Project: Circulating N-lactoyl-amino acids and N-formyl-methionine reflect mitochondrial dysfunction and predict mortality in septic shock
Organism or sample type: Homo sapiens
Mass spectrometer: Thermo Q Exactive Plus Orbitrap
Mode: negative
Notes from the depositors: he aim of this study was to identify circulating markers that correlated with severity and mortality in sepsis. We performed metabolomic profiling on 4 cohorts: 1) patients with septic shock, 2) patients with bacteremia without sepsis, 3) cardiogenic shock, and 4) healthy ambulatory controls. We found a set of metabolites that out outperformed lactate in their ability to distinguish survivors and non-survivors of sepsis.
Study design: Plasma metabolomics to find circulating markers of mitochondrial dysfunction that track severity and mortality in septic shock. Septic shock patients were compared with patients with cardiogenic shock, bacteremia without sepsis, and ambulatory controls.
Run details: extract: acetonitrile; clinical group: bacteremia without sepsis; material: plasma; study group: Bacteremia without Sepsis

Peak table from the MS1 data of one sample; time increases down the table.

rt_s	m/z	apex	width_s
161	114.934	5.4e4	13
161	499.089	3.7e4	8
161	233.154	2.9e4	33
161	237.062	2.9e4	11
162	183.060	9.3e4	28
164	570.958	8.2e4	13
164	210.044	7.7e4	13
164	90.010	4.8e4	6
164	243.081	3.5e4	24
165	165.092	9.0e4	26
165	154.062	7.7e4	28
165	349.242	6.3e4	17
165	89.990	5.3e4	5
165	90.047	4.9e4	20
165	155.071	4.5e4	26
165	127.014	4.2e4	8
165	166.027	3.2e4	17
165	136.040	2.5e4	12
165	655.016	2.4e4	7
166	121.033	3.6e4	15
167	143.108	5.4e5	14
167	92.035	3.2e5	34
167	89.016	1.9e5	20
167	227.087	1.6e5	15
167	675.060	1.5e5	15
167	221.067	8.6e4	13
167	89.043	4.7e4	29
167	711.108	4.4e4	11
167	124.040	3.1e4	9
167	99.045	3.0e4	23
168	516.018	7.5e5	17
168	541.039	6.8e5	14
168	544.049	6.3e5	17
168	129.019	3.4e5	5
168	257.078	1.8e5	13
168	570.341	1.1e5	29
168	89.013	1.1e5	25
168	117.051	9.4e4	13
168	119.060	8.9e4	24
168	277.035	8.6e4	8
